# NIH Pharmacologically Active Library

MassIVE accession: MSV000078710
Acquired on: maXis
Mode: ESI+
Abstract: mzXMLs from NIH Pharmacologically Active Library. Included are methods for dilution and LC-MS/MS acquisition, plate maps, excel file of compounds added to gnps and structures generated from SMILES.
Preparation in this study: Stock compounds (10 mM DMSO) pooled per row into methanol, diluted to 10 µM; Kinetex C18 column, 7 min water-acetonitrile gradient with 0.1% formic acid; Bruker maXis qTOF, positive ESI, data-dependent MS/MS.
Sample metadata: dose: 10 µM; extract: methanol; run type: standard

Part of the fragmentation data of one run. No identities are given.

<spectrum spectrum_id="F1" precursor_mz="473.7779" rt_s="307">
<m_z>100.112 128.142 183.867 186.095 239.082 298.130 301.766 312.136 320.113 336.116 352.175 353.176 378.154 378.214 379.155 380.161 397.238 451.233</m_z>
<abundance>16 15 6 7 6 40 6 6 7 8 41 16 100 7 23 14 20 8</abundance>
</spectrum>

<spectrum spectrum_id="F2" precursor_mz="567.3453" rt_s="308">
<m_z>234.992 298.129 337.144 352.172 353.183 354.184 359.172 369.202 378.165 380.164 395.180 396.183 403.484 421.161 422.157 422.171 447.893 512.294</m_z>
<abundance>9 18 8 16 8 10 9 15 13 8 100 59 10 27 12 9 9 8</abundance>
</spectrum>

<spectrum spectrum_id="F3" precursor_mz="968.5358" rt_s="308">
<m_z>158.956 288.926 303.879 410.394 419.213 420.220 429.749 437.203 445.195 446.206 473.240 474.229 502.815 518.288 520.285 855.420 869.461 896.404</m_z>
<abundance>16 19 16 18 100 40 16 20 29 21 25 23 16 69 17 18 23 25</abundance>
</spectrum>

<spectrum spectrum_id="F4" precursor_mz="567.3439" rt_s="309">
<m_z>118.951 160.955 218.099 258.947 298.125 299.119 306.013 324.115 352.176 369.213 378.152 395.180 396.126 412.885 421.163 438.188 486.004 549.826</m_z>
<abundance>20 17 23 19 32 18 19 33 25 28 60 100 17 19 64 20 21 21</abundance>
</spectrum>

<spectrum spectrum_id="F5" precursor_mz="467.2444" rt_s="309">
<m_z>270.223 276.058 292.121 293.115 297.024 320.114 323.390 334.140 335.130 336.145 350.160 351.160 352.158 354.064 368.168 369.171 394.154 411.175</m_z>
<abundance>5 5 12 4 5 7 5 5 8 5 100 38 5 5 20 9 5 11</abundance>
</spectrum>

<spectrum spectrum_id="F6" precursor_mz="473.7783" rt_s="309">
<m_z>104.087 128.143 143.951 160.037 184.845 238.969 298.134 320.115 327.004 352.173 352.276 353.177 360.962 378.153 379.156 397.235 409.183 451.247</m_z>
<abundance>25 35 28 25 32 24 59 24 24 77 26 33 24 100 24 53 31 36</abundance>
</spectrum>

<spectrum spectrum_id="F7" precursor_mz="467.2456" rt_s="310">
<m_z>292.118 320.109 335.138 350.161 351.163 368.171 369.171 376.137</m_z>
<abundance>9 3 11 100 24 11 3 4</abundance>
</spectrum>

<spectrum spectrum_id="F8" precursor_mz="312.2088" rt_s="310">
<m_z>64.011 100.111 132.042 156.067 184.108 198.112 199.119 213.136 240.088 252.096 264.087 281.095 292.112 296.116 298.126 299.131 308.151 310.131</m_z>
<abundance>7 7 6 9 8 15 10 100 7 6 8 7 8 7 19 16 7 21</abundance>
</spectrum>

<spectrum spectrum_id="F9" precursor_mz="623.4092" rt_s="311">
<m_z>98.100 128.147 226.134 275.988 283.118 310.107 352.007 352.176 353.174 378.151 379.158 413.990 425.262 426.271 437.186 438.203 451.245 621.397</m_z>
<abundance>9 35 9 8 9 8 9 100 58 11 10 9 24 14 14 9 14 18</abundance>
</spectrum>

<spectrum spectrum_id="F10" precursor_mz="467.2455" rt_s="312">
<m_z>292.118 298.128 320.112 335.138 336.139 350.160 351.163 368.170 376.139 411.174</m_z>
<abundance>10 4 4 15 3 100 22 14 4 5</abundance>
</spectrum>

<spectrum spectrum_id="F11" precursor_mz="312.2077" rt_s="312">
<m_z>58.036 58.958 109.103 132.043 156.068 163.037 184.109 199.125 209.108 212.097 213.135 255.108 266.103 294.131 296.148 298.121 299.154 310.128</m_z>
<abundance>17 13 13 13 15 13 16 15 15 14 100 23 16 13 12 13 15 12</abundance>
</spectrum>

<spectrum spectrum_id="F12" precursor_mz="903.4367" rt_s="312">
<m_z>185.016 293.900 372.139 390.144 398.111 416.114 417.140 435.145 436.729 437.186 453.164 471.209 472.217 489.135 489.219 490.225 521.131 592.136</m_z>
<abundance>23 20 21 35 38 20 19 23 20 29 27 34 19 20 100 27 20 21</abundance>
</spectrum>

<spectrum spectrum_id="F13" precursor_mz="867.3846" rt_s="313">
<m_z>137.095 256.965 297.772 378.071 426.154 435.968 437.184 438.386 452.885 453.166 454.169 455.168 456.175 461.888 650.148 655.717 690.063 722.619</m_z>
<abundance>4 4 5 5 4 4 4 4 4 100 38 11 4 4 4 5 5 5</abundance>
</spectrum>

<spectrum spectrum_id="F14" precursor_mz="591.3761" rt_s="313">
<m_z>152.804 175.100 182.940 198.937 202.977 239.169 282.089 371.068 379.372 380.780 387.239 395.737 437.185 487.323 504.692 512.087 545.356 591.369</m_z>
<abundance>28 32 28 33 33 32 30 39 29 28 31 30 47 38 31 35 62 100</abundance>
</spectrum>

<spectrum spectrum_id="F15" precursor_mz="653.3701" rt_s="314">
<m_z>108.090 135.077 235.163 239.169 327.054 385.178 395.777 423.144 437.192 438.196 439.215 473.163 494.022 500.591 516.181 537.394 578.117 651.382</m_z>
<abundance>9 12 10 13 10 10 9 10 100 26 11 11 13 11 10 10 13 9</abundance>
</spectrum>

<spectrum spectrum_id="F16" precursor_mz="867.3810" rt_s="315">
<m_z>266.954 376.767 433.147 437.181 439.195 448.921 453.166 454.164 455.166 456.186 466.975 515.258 542.838 547.122 554.760 581.097 687.023 839.169</m_z>
<abundance>14 14 13 18 12 15 64 100 36 16 14 11 15 13 12 14 11 15</abundance>
</spectrum>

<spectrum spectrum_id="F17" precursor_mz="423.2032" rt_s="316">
<m_z>158.101 160.097 201.969 218.105 223.098 223.169 225.067 229.001 242.136 251.968 295.195 310.829 313.223 322.241 331.188 344.330 363.245 423.198</m_z>
<abundance>21 19 22 19 18 19 20 21 23 17 25 19 24 18 19 24 23 100</abundance>
</spectrum>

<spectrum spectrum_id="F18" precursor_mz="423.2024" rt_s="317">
<m_z>88.993 158.059 171.039 202.150 204.882 208.171 240.886 248.997 288.159 299.867 332.886 335.014 336.896 339.876 341.114 365.137 421.140 423.198</m_z>
<abundance>38 34 26 30 29 34 36 34 27 25 26 26 32 27 30 31 28 100</abundance>
</spectrum>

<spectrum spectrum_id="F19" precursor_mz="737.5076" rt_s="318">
<m_z>175.126 235.012 246.976 276.081 291.086 291.262 304.917 326.885 386.785 391.807 437.192 442.136 494.712 495.877 538.275 579.127 652.947 737.497</m_z>
<abundance>11 15 13 13 37 13 10 10 11 13 17 12 10 10 12 9 11 100</abundance>
</spectrum>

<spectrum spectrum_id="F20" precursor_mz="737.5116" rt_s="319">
<m_z>128.956 250.192 272.935 278.909 279.195 291.092 292.084 314.200 432.919 437.199 438.198 476.324 514.901 541.860 546.652 602.794 639.343 737.505</m_z>
<abundance>6 5 7 6 6 6 6 6 7 8 6 6 6 6 7 7 6 100</abundance>
</spectrum>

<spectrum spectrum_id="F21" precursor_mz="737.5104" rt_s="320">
<m_z>137.900 257.971 377.815 379.205 391.130 426.811 430.276 480.848 521.734 604.526 617.722 618.469 710.741 711.941 717.112 728.859 732.340 735.419</m_z>
<abundance>80 79 59 59 73 100 66 84 96 82 64 68 84 88 93 73 66 75</abundance>
</spectrum>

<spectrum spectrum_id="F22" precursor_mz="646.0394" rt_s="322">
<m_z>100.111 131.048 159.045 201.091 202.096 221.062 246.963 249.053 275.070 276.080 277.079 346.961 372.815 403.982 437.181 476.069 516.911 646.030</m_z>
<abundance>29 7 8 29 7 13 9 7 11 24 9 12 9 7 7 10 14 100</abundance>
</spectrum>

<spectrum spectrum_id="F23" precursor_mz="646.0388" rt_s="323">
<m_z>100.113 131.046 159.044 171.043 201.091 202.094 221.061 235.074 262.094 263.102 272.937 276.074 277.083 289.087 291.138 347.972 388.957 402.966</m_z>
<abundance>85 23 28 32 100 35 36 32 24 25 25 59 78 25 25 25 31 23</abundance>
</spectrum>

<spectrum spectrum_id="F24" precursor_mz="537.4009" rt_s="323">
<m_z>58.013 122.093 153.992 244.910 263.063 269.141 276.117 278.198 286.903 322.046 326.989 328.005 344.423 374.823 392.793 407.214 414.906 437.171</m_z>
<abundance>76 67 60 91 56 64 69 89 71 100 55 73 71 55 58 80 89 64</abundance>
</spectrum>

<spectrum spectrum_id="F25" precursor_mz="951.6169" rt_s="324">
<m_z>224.882 333.980 365.301 367.171 377.227 419.226 437.193 438.192 447.198 466.798 505.872 538.396 540.429 549.704 587.723 595.089 672.091 700.843</m_z>
<abundance>10 10 13 8 11 9 100 28 9 9 11 16 10 10 9 8 9 10</abundance>
</spectrum>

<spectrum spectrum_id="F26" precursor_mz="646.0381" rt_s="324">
<m_z>77.092 100.110 101.117 195.043 201.088 221.033 221.072 233.064 234.056 262.895 276.074 372.825 372.855 411.321 437.180 476.044 537.389 572.938</m_z>
<abundance>48 76 44 43 100 48 54 63 50 48 45 46 44 50 46 48 47 49</abundance>
</spectrum>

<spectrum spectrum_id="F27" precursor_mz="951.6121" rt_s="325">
<m_z>107.920 169.110 229.119 292.911 329.242 366.892 367.441 380.881 437.189 438.183 439.211 467.796 537.386 538.392 641.357 709.087 730.730 799.249</m_z>
<abundance>24 23 22 28 26 24 28 26 100 45 23 24 86 38 29 25 24 24</abundance>
</spectrum>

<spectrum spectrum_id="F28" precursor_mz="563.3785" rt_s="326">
<m_z>136.976 149.099 156.063 227.951 240.864 261.132 286.215 292.874 310.117 346.101 359.371 375.134 437.198 485.182 496.071 507.027 561.403 563.376</m_z>
<abundance>18 17 26 18 19 19 17 19 18 22 17 19 26 18 23 18 21 100</abundance>
</spectrum>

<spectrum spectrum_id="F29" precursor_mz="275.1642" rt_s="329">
<m_z>65.073 98.989 105.068 106.068 130.068 133.059 140.144 151.959 161.078 165.013 190.943 194.046 201.042 205.178 206.186 224.975 230.067 231.066</m_z>
<abundance>61 73 60 100 58 61 63 73 85 81 55 61 60 74 71 66 65 74</abundance>
</spectrum>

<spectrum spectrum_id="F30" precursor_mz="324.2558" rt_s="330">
<m_z>125.133 134.059 137.994 148.900 149.133 162.849 171.016 182.101 188.197 194.912 196.109 212.927 255.264 258.141 268.955 275.166 313.978 322.213</m_z>
<abundance>53 76 71 63 86 32 68 80 64 100 63 51 44 85 69 46 68 58</abundance>
</spectrum>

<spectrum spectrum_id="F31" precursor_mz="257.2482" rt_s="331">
<m_z>48.960 128.056 132.944 154.071 156.878 161.825 165.033 170.094 171.105 172.111 178.046 184.110 184.924 185.122 198.118 198.138 212.141 255.198</m_z>
<abundance>17 21 18 20 17 18 26 20 100 21 19 62 19 23 18 23 25 32</abundance>
</spectrum>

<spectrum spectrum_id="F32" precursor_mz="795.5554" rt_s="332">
<m_z>123.118 203.071 211.058 309.011 354.109 392.884 436.151 472.181 501.936 564.086 604.712 610.025 610.880 628.174 654.474 691.271 736.040 758.428</m_z>
<abundance>73 60 84 52 52 79 55 46 61 48 64 52 100 60 45 78 48 46</abundance>
</spectrum>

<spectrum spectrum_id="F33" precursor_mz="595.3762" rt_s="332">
<m_z>135.066 266.145 290.311 298.132 299.134 316.140 352.174 353.178 378.158 397.236 398.077 398.233 423.213 424.205 479.256 487.044 496.294 595.371</m_z>
<abundance>19 19 18 23 33 18 90 60 48 100 20 47 37 20 18 22 20 19</abundance>
</spectrum>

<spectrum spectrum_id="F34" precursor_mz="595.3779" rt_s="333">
<m_z>100.112 294.132 298.130 299.132 310.133 337.153 352.175 353.177 354.188 378.154 379.157 380.141 397.233 398.236 423.213 496.298 497.304 593.357</m_z>
<abundance>8 4 62 16 9 4 100 23 6 18 5 4 73 18 9 5 6 5</abundance>
</spectrum>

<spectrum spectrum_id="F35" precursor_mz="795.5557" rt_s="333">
<m_z>114.896 295.202 377.127 407.142 421.087 449.178 480.844 481.167 507.835 515.719 532.730 573.079 630.931 684.948 720.133 724.862 755.405 793.975</m_z>
<abundance>86 76 84 74 88 78 69 71 69 76 78 74 88 100 74 74 67 67</abundance>
</spectrum>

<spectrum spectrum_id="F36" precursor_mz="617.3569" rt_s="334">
<m_z>98.943 220.942 289.180 321.977 419.214 420.213 421.227 445.194 446.205 475.534 489.199 518.004 518.281 519.287 520.297 544.260 545.274 617.354</m_z>
<abundance>15 13 12 12 100 34 18 81 16 14 12 12 73 73 16 75 22 98</abundance>
</spectrum>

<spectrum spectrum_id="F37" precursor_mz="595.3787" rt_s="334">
<m_z>100.112 298.129 299.132 310.129 352.176 353.179 378.156 397.234 398.237 423.212 496.302</m_z>
<abundance>8 47 9 3 100 16 12 44 10 6 4</abundance>
</spectrum>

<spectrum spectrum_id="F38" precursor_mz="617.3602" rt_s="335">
<m_z>153.028 306.093 343.141 349.037 386.260 419.216 420.219 426.803 445.191 446.198 448.958 462.258 495.571 505.666 518.282 519.289 544.266 545.264</m_z>
<abundance>9 8 9 9 10 62 33 11 70 27 9 8 9 9 100 42 25 30</abundance>
</spectrum>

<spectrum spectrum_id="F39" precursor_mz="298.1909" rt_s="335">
<m_z>100.111 120.045 134.061 140.053 143.085 150.861 156.071 169.072 184.096 189.063 198.082 199.118 239.914 240.088 255.111 256.101 278.145 294.142</m_z>
<abundance>26 13 13 14 15 13 43 16 32 14 13 100 13 16 13 13 17 19</abundance>
</spectrum>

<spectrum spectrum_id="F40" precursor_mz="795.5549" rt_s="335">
<m_z>158.964 343.120 391.091 418.880 462.080 469.714 480.093 503.373 511.092 537.380 596.498 631.055 643.188 659.304 700.869 712.212 720.966 771.015</m_z>
<abundance>71 48 95 100 64 100 70 82 61 79 70 64 57 54 80 66 59 57</abundance>
</spectrum>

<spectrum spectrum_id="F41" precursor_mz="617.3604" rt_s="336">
<m_z>219.002 220.935 234.071 286.906 298.129 300.905 403.187 418.289 419.217 420.216 424.331 445.191 446.193 506.808 518.279 519.259 519.297 544.257</m_z>
<abundance>31 29 32 38 29 31 32 34 90 100 42 64 45 42 91 32 40 60</abundance>
</spectrum>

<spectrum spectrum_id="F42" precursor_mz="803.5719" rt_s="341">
<m_z>165.796 227.114 230.087 233.098 283.901 289.148 366.988 406.841 443.007 457.378 473.821 494.907 509.326 513.818 537.395 538.392 539.392 631.001</m_z>
<abundance>11 12 10 9 9 16 9 10 9 8 8 9 8 8 100 36 17 9</abundance>
</spectrum>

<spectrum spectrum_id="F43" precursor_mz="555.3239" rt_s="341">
<m_z>102.094 177.028 192.878 192.989 233.090 234.087 251.103 261.799 274.826 278.697 289.148 307.161 310.296 312.276 401.240 403.836 437.303 520.762</m_z>
<abundance>24 25 25 22 77 27 24 27 31 24 100 38 22 22 26 23 23 27</abundance>
</spectrum>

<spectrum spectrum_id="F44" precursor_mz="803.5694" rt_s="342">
<m_z>289.158 309.252 327.937 345.987 362.139 408.034 442.287 453.046 483.733 494.818 513.114 524.502 537.392 538.400 555.599 574.399 673.340 756.767</m_z>
<abundance>26 18 20 18 19 20 21 25 19 25 21 23 100 38 19 20 18 25</abundance>
</spectrum>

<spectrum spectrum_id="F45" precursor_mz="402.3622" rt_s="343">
<m_z>95.085 147.004 153.020 158.096 180.006 195.071 202.122 208.812 237.053 240.979 254.152 283.262 284.273 285.277 291.184 330.935 364.304 385.232</m_z>
<abundance>12 14 10 11 10 10 12 11 10 13 12 100 29 10 11 13 16 11</abundance>
</spectrum>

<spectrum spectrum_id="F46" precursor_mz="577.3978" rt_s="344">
<m_z>222.999 223.083 246.101 250.132 269.954 307.742 320.903 338.117 347.195 367.899 387.125 402.852 443.166 461.370 469.282 469.511 505.322 537.421</m_z>
<abundance>68 71 86 100 70 73 91 68 70 84 75 61 77 70 66 66 64 68</abundance>
</spectrum>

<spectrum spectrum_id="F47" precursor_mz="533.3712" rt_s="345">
<m_z>170.093 189.019 231.932 237.098 239.104 246.104 267.159 289.115 292.891 309.175 322.202 322.291 343.127 346.857 429.950 514.359 531.357 533.369</m_z>
<abundance>15 15 15 12 19 12 16 14 14 14 15 17 12 14 14 14 14 100</abundance>
</spectrum>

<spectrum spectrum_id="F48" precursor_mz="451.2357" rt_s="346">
<m_z>135.084 197.955 202.969 214.927 216.067 223.074 227.985 251.147 257.977 314.182 320.205 350.157 351.174 371.132 376.864 389.247 447.298 451.231</m_z>
<abundance>11 11 13 11 14 15 12 14 16 14 14 12 12 11 13 12 16 100</abundance>
</spectrum>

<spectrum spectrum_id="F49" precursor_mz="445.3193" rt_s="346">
<m_z>129.051 168.141 180.110 192.950 196.890 231.950 233.225 287.922 314.122 319.151 332.381 338.893 341.239 342.195 360.243 369.153 386.988 426.158</m_z>
<abundance>74 91 67 63 74 70 65 83 100 76 65 80 78 69 76 63 80 76</abundance>
</spectrum>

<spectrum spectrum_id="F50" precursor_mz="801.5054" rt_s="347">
<m_z>80.048 199.083 259.213 271.146 279.175 279.887 289.099 373.152 424.926 530.050 536.914 537.388 538.390 561.757 570.185 601.462 636.914 729.418</m_z>
<abundance>55 38 40 41 56 44 44 52 45 44 41 100 93 46 40 39 44 40</abundance>
</spectrum>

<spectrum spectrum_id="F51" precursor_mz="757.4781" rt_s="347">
<m_z>142.096 200.033 220.942 230.117 267.966 300.847 316.186 327.922 336.973 371.163 397.227 428.923 464.089 537.395 595.371 746.416 749.993 757.468</m_z>
<abundance>11 17 10 13 10 12 10 9 11 12 12 10 11 10 10 10 10 100</abundance>
</spectrum>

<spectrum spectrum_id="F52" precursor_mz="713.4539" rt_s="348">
<m_z>133.974 199.094 216.084 235.056 267.039 334.122 340.306 368.125 429.703 457.164 463.330 466.209 493.721 518.715 545.810 588.099 663.906 696.156</m_z>
<abundance>75 75 75 77 72 77 81 87 83 74 81 89 81 74 98 83 74 100</abundance>
</spectrum>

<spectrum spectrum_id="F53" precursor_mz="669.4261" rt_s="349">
<m_z>123.148 155.070 184.109 185.076 213.107 232.955 244.137 257.132 270.105 273.129 282.985 332.189 356.036 383.234 397.207 407.180 542.183 666.616</m_z>
<abundance>50 51 45 45 45 46 46 100 59 54 48 46 57 54 61 53 48 51</abundance>
</spectrum>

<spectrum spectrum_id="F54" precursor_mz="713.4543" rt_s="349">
<m_z>117.093 222.937 240.914 263.153 287.139 357.144 375.188 407.185 439.135 518.284 538.399 543.138 548.924 556.495 626.393 642.369 668.971 710.178</m_z>
<abundance>92 77 75 88 71 81 81 92 83 79 73 87 100 79 90 77 75 94</abundance>
</spectrum>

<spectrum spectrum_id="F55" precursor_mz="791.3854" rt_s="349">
<m_z>246.135 325.073 347.896 357.152 360.859 404.247 407.181 408.182 409.107 409.188 426.950 465.152 477.136 537.390 547.493 573.311 603.400 707.396</m_z>
<abundance>7 10 8 7 7 10 100 12 8 7 8 7 7 7 7 9 8 8</abundance>
</spectrum>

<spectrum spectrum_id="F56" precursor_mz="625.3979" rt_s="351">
<m_z>92.899 107.922 133.068 157.094 184.075 188.052 200.098 269.820 307.138 328.881 376.188 376.848 393.207 472.487 505.599 538.418 606.318 625.390</m_z>
<abundance>8 8 12 12 8 11 15 9 10 8 8 9 9 9 10 10 9 100</abundance>
</spectrum>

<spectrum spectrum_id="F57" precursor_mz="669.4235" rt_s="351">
<m_z>195.894 224.068 243.112 256.923 283.240 313.146 328.091 340.302 354.929 390.418 401.212 448.461 484.070 519.994 537.439 538.388 545.995 667.424</m_z>
<abundance>80 70 100 83 85 80 83 91 93 85 85 80 74 80 72 94 80 76</abundance>
</spectrum>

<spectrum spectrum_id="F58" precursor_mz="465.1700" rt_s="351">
<m_z>133.072 154.026 156.997 163.994 197.997 220.135 224.112 263.153 283.093 320.251 337.060 365.141 368.174 370.228 385.002 398.688 419.176 420.184</m_z>
<abundance>86 84 77 77 58 63 74 72 70 100 82 84 77 60 77 77 81 58</abundance>
</spectrum>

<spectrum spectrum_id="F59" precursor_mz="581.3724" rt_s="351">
<m_z>124.882 127.033 139.076 183.102 217.074 234.199 295.222 331.163 331.188 332.181 347.166 348.253 410.030 469.270 510.278 525.998 536.835 579.443</m_z>
<abundance>68 92 71 97 97 76 79 74 85 68 68 71 76 89 73 73 74 100</abundance>
</spectrum>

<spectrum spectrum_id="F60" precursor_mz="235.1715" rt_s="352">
<m_z>63.051 91.056 102.928 107.048 119.085 121.116 123.042 133.100 134.068 137.101 159.079 163.877 170.922 175.077 179.108 203.923 219.136 224.879</m_z>
<abundance>40 36 40 46 50 37 36 36 47 40 39 38 40 36 100 48 38 47</abundance>
</spectrum>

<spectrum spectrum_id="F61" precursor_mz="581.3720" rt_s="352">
<m_z>102.955 112.046 155.064 156.076 172.064 184.091 245.898 259.111 299.306 316.795 347.170 358.391 409.991 417.671 422.681 454.658 461.157 502.427</m_z>
<abundance>100 75 73 73 88 85 77 75 92 80 92 77 78 73 77 73 78 75</abundance>
</spectrum>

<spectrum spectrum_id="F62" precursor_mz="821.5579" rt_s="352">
<m_z>76.094 133.988 202.108 202.762 288.936 307.145 314.772 329.019 389.656 401.990 405.185 456.140 456.693 537.394 538.393 540.381 630.911 751.063</m_z>
<abundance>11 13 14 11 10 11 10 11 11 13 10 12 11 100 54 10 12 11</abundance>
</spectrum>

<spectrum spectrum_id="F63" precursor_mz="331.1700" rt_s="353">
<m_z>72.063 83.963 84.067 94.046 105.072 121.066 121.104 127.013 149.096 152.998 171.026 187.019 219.040 220.047 225.139 240.219 240.266 241.269</m_z>
<abundance>19 15 19 21 18 26 31 20 46 19 16 28 100 15 16 16 40 16</abundance>
</spectrum>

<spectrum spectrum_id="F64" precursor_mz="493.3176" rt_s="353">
<m_z>204.096 255.140 270.802 272.150 296.054 298.129 324.103 325.099 352.010 365.146 378.434 381.188 388.136 408.842 418.375 425.168 490.326 493.314</m_z>
<abundance>7 8 8 8 9 16 10 8 8 14 7 9 8 7 7 9 9 100</abundance>
</spectrum>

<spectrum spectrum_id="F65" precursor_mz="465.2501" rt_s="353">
<m_z>109.100 128.985 131.084 187.008 196.887 237.108 238.059 247.204 277.107 278.105 278.939 289.166 316.334 351.660 353.124 374.819 419.153 463.561</m_z>
<abundance>81 81 88 91 81 79 84 84 84 77 77 77 100 91 84 86 86 93</abundance>
</spectrum>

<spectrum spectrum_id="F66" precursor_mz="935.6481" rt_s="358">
<m_z>136.069 146.981 191.868 203.048 221.042 236.134 239.874 294.156 321.143 419.188 420.195 421.183 421.231 422.232 423.227 537.385 537.430 538.414</m_z>
<abundance>6 7 7 8 11 7 7 7 28 14 9 8 100 25 7 7 8 8</abundance>
</spectrum>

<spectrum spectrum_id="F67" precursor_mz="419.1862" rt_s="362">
<m_z>103.138 123.115 135.089 151.108 171.117 183.098 185.007 200.101 236.049 243.112 245.224 290.892 311.893 338.205 347.099 369.214 401.180 416.330</m_z>
<abundance>73 75 70 70 93 90 82 75 77 70 73 65 100 65 68 77 68 77</abundance>
</spectrum>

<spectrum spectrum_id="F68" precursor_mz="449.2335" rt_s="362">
<m_z>118.049 140.988 148.116 209.157 233.064 248.878 292.116 302.094 320.113 332.124 333.151 350.158 350.265 351.155 368.003 376.138 377.149 393.150</m_z>
<abundance>53 44 53 51 77 55 63 55 90 44 45 100 65 67 47 72 46 47</abundance>
</spectrum>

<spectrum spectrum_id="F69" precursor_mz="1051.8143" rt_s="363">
<m_z>134.098 256.863 334.031 365.944 474.116 528.805 532.069 534.712 537.311 537.394 538.393 539.393 539.451 554.910 675.392 744.010 850.787 857.738</m_z>
<abundance>8 9 8 14 8 10 9 8 9 100 52 34 16 8 8 9 10 8</abundance>
</spectrum>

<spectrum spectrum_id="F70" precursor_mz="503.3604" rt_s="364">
<m_z>160.978 202.997 227.997 246.088 258.160 283.070 287.997 295.363 296.893 312.080 345.906 348.138 361.999 383.153 418.962 434.224 464.762 468.787</m_z>
<abundance>72 66 100 59 64 66 61 69 69 78 77 66 61 77 61 73 92 84</abundance>
</spectrum>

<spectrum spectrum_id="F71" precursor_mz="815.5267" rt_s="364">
<m_z>129.988 130.916 144.101 253.084 302.160 311.929 317.997 368.920 537.387 538.388 538.396 540.342 592.757 610.280 624.886 729.395 767.488 806.508</m_z>
<abundance>48 42 37 36 48 34 35 38 100 37 68 34 33 33 41 35 40 36</abundance>
</spectrum>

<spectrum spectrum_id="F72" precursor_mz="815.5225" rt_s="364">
<m_z>132.985 150.957 214.117 229.134 278.946 299.123 310.805 313.139 368.988 376.964 386.182 419.226 463.043 511.344 537.390 538.383 546.238 771.662</m_z>
<abundance>90 81 69 71 71 66 66 67 86 62 66 74 66 74 100 93 72 66</abundance>
</spectrum>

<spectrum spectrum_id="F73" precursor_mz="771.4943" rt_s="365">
<m_z>78.934 135.003 142.042 154.083 301.168 321.913 403.176 419.243 422.877 508.270 537.292 588.606 612.352 705.350 732.556 734.966 740.967 771.488</m_z>
<abundance>8 8 9 8 10 8 9 10 10 9 9 8 8 8 10 9 9 100</abundance>
</spectrum>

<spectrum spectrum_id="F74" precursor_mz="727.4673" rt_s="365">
<m_z>127.044 138.061 155.063 183.131 184.099 244.122 332.922 366.092 428.887 536.545 539.393 573.994 577.079 605.927 641.350 642.342 683.324 727.461</m_z>
<abundance>13 12 12 12 11 12 10 11 10 14 12 11 10 12 15 10 11 100</abundance>
</spectrum>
